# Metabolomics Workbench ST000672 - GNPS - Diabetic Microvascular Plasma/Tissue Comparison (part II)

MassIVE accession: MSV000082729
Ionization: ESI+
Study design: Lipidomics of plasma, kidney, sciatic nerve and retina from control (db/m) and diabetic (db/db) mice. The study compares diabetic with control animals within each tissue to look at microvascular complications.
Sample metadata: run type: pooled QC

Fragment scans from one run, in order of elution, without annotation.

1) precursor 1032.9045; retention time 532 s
642.5995:167 625.5768:32 607.5650:743 408.3102:25 391.2838:999 341.3051:45 279.1597:78 261.1489:36 167.0340:45 149.0237:157 113.1324:22

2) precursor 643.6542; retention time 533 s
626.5779:44 610.1861:16 608.5668:999 607.5645:38 606.6292:20 342.3083:192 341.3045:176 268.2713:11 267.2678:14

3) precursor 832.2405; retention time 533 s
832.2357:999 829.5801:16 815.2095:32 577.1236:55 503.1066:114 489.0522:22 429.0880:114 415.0353:77 400.9844:28 369.1208:13 355.0689:503 341.0175:83 326.9652:20 295.1012:28 281.0504:205 266.9981:48 221.0838:117 207.0314:30 147.0652:27 73.0487:6

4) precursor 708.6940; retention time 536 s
708.6993:999 691.6111:52 691.4637:19 690.5625:52 673.6028:45 672.6246:64 663.4494:78 649.5551:21 648.5573:183 632.6201:41 609.6317:51 608.5363:18 603.5532:22 603.5302:42 593.5580:49 575.5043:24 441.3217:33 439.3837:36 437.3712:52 411.3387:72 409.3492:40 409.3353:28 407.3199:20 369.3496:35 342.3234:37 264.2701:28 88.1126:52 59.0636:107

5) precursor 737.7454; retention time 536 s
737.7487:999 720.5822:86 720.5178:252 719.4913:10 702.5772:174 684.5666:43 684.5324:11 677.5293:40 650.6797:16 650.6517:87 650.6254:10 632.6365:160 614.6463:12 614.6113:12 594.3677:18 579.5303:121 506.3594:18 471.2455:19 434.2656:10 432.2949:33 432.2737:12 431.2784:24 413.2750:10 412.2255:10 264.2682:33 180.0000:28 178.9987:47 88.1128:275

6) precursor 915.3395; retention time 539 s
880.7504:111 828.6843:107 101.1134:159 100.1127:999 83.0873:78

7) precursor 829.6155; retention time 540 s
827.0328:84 770.4833:238 769.3931:75 647.4557:111 646.4996:179 646.4706:40 645.4858:48 185.0749:80 184.0724:999

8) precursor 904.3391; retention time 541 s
901.4537:30 887.7076:25 887.5665:39 886.8255:26 886.7286:76 869.7298:58 869.6943:34 853.7122:25 844.6194:26 817.6799:31 631.4891:180 627.5264:36 613.4802:72 605.5467:19 605.4780:135 604.5302:27 603.5503:21 601.5140:39 594.9454:30 587.4841:19 587.4565:27 577.5177:142 460.9372:24 293.2076:20 184.0724:79 89.1172:83 88.1130:999 88.0770:38

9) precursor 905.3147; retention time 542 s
905.3135:999 902.4393:11 888.7288:29 887.7050:15 870.7609:13 870.7234:21 854.7159:34 845.5551:13 845.4656:9 837.7649:9 804.6630:11 638.0596:13 632.4998:38 631.4979:50 628.5306:11 625.4959:9 606.4718:17 605.5405:9 605.4748:16 603.5173:9 578.5359:19 577.4977:16 460.9651:11 293.2066:14 184.0729:31 89.1172:46 88.1137:259 88.0776:13

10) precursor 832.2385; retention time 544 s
832.2391:999 829.5775:7 815.2126:16 577.1241:31 503.1077:61 489.0570:10 429.0881:64 415.0370:42 400.9827:15 369.1234:6 355.0706:338 341.0183:47 326.9657:10 295.1031:13 281.0518:118 266.9998:26 221.0847:65 207.0323:15 147.0661:14

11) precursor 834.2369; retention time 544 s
834.2385:999 817.2139:12 579.1243:15 505.1067:24 504.1075:10 503.1050:12 431.0874:21 430.0880:13 429.0879:16 417.0343:14 416.0374:8 415.0363:12 357.0683:100 356.0709:67 355.0701:133 343.0158:14 342.0201:9 341.0180:19 283.0488:26 282.0519:22 281.0511:55 266.9983:12 223.0820:11 222.0857:9 221.0834:36 207.0326:9 184.0732:7 147.0661:10

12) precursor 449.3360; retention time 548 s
449.3403:999 414.3052:13 404.9718:10 388.9710:13 388.9225:17 388.8918:7 386.9723:36 386.9326:6 366.2271:11 366.2066:5 362.1953:7 350.3420:5 333.1513:5 328.9373:9 327.9652:5 102.1278:20 88.1119:10 59.0631:511

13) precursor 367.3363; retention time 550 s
367.3367:863 307.1693:80 280.2058:127 280.1664:178 280.0964:999 279.0909:352 266.1588:50 263.0101:25 241.2077:71 241.1912:118 225.1534:68 213.1631:67 199.1497:21 197.1371:21 187.1503:62 169.0905:40 159.1201:192 147.1204:37 145.1013:146 133.1078:35 133.0953:79 131.0919:78 127.0825:34 89.1149:225 88.1138:466 84.0846:81 81.0814:55 69.0696:25

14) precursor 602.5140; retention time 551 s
602.5123:999 585.5696:65 585.4389:32 584.5895:73 567.2354:16 537.2469:148 482.2195:15 212.1350:39 212.1093:10 88.1128:400

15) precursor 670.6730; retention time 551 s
653.6055:40 635.5945:999 397.3660:17 369.3360:286 341.3049:271 313.2726:14

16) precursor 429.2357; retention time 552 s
368.9890:124 342.1944:540 165.0943:999 102.1265:295 98.9834:258 88.1128:183

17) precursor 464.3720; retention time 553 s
464.3784:999 447.1247:93 431.1015:61 431.0824:133 429.0774:153 343.0291:109 341.0170:163 326.9587:18 223.0628:117 207.0286:42 102.1296:20 88.1206:41 88.1124:59 84.0832:9 74.0987:567

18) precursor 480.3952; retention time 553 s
480.3980:999 478.8501:37 420.0634:26 414.2820:34 393.2402:17 372.9828:16 372.9736:24 371.1258:24 344.9360:31 90.1199:42 89.1167:391 88.1131:946

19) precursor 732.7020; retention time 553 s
732.6934:999 650.5690:6 647.5571:80 617.6005:6 547.3312:25 393.3382:8 369.3572:32 184.0737:46 133.0882:6 88.1131:119

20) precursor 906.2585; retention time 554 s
906.2560:999 903.3655:5 889.2296:27 651.1423:12 577.1235:11 503.1060:33 489.0566:11 429.0879:310 415.0372:22 400.9822:16 369.1213:10 355.0695:215 341.0173:100 326.9631:7 295.1027:23 281.0508:79 266.9989:20 221.0838:63 207.0314:21 147.0644:14

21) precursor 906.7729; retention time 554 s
904.3561:45 890.2354:111 652.1448:41 651.1472:29 578.1252:29 504.1074:73 503.1064:79 489.0535:29 430.0898:636 429.0885:999 416.0360:32 415.0381:63 400.9848:50 369.1213:32 356.0709:351 355.0706:731 342.0186:137 341.0179:352 295.1029:82 282.0513:90 281.0511:288 266.9991:69 222.0855:63 221.0842:244 207.0318:84 147.0650:47

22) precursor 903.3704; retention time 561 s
903.3702:154 886.7791:510 844.6360:622 844.6014:498 843.6355:149 843.6109:149 843.5084:149 818.7209:147 818.6704:73 816.6727:930 816.6545:147 816.6234:122 802.7025:145 633.7179:259 623.4894:385 606.5573:316 606.5312:379 605.5652:190 605.5444:190 604.5488:295 604.5250:337 604.5012:442 603.5562:126 603.5368:999 602.5243:567 601.4928:252 184.0731:209 88.1134:121

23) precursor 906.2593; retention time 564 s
906.2554:999 903.3615:9 889.2292:20 651.1425:10 577.1251:9 503.1068:26 489.0538:9 429.0880:254 415.0363:18 400.9839:12 369.1209:8 355.0696:181 341.0177:84 295.1028:18 281.0511:64 266.9990:15 221.0841:53 207.0318:18 147.0654:11

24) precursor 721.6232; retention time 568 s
721.6150:999 719.1788:37 595.3282:83 580.5701:111 580.5392:300 580.5186:192 451.2246:174 451.2060:161 409.3497:138 184.0749:18 142.9478:16 59.0648:50

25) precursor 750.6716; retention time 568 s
750.6640:937 748.1712:139 577.5209:65 575.5042:57 88.1131:999

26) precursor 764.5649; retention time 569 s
764.5667:999 729.6254:9 701.4261:6 648.5376:12 623.5027:14 607.5643:8 579.5366:391 575.5065:72 549.4861:10 547.4899:20 547.4672:6 521.4490:18 519.4354:21 508.3190:7 507.4283:17 493.4268:37 493.4050:13 491.4122:22 467.4213:14 467.4040:44 465.3892:34 413.2863:12 340.2828:6 327.2886:6 186.0766:6 185.0803:9 184.0699:11 102.1278:66

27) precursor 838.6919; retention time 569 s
838.6859:999 821.6692:51 821.5894:17 791.5536:88 780.5635:31 779.6309:12 779.6042:37 773.5352:127 761.4990:172 655.6223:20 655.5950:19 625.5062:18 623.5054:37 599.5154:14 597.4973:25 575.5025:49 573.4911:25 571.4815:21 565.4767:25 565.4180:35 541.4299:11 539.4164:27 523.4704:12 519.4340:45 517.4083:10 493.4237:90 313.2747:12 184.0726:32

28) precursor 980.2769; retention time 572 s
980.2750:999 977.1467:11 963.7261:8 963.2513:40 725.1624:7 651.1443:5 577.1254:6 503.1064:185 489.0544:7 475.0025:5 429.0881:217 415.0369:42 400.9811:11 369.1226:18 355.0698:146 341.0181:77 326.9639:10 295.1018:28 281.0508:142 266.9985:13 221.0837:64 207.0312:22 147.0651:15

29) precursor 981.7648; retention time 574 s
981.7620:107 979.1354:112 965.2492:309 964.7314:265 505.1053:591 504.1077:586 503.1070:694 431.0872:575 430.0896:657 429.0886:999 417.0341:95 416.0375:129 415.0364:195 369.1220:94 357.0680:301 356.0710:413 355.0702:773 343.0161:141 342.0187:225 341.0180:435 295.1024:167 283.0486:228 282.0517:363 281.0512:887 222.0850:132 221.0842:430 207.0319:157 147.0656:117

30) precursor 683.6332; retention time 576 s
666.6446:715 666.6188:60 666.4566:298 665.6334:417 665.6079:238 648.6339:999 579.5429:389 370.3537:431 369.3502:443 355.0764:43 341.3056:43 341.0110:128 313.2743:368 298.2539:120 293.2273:237 147.1184:84 59.0625:355
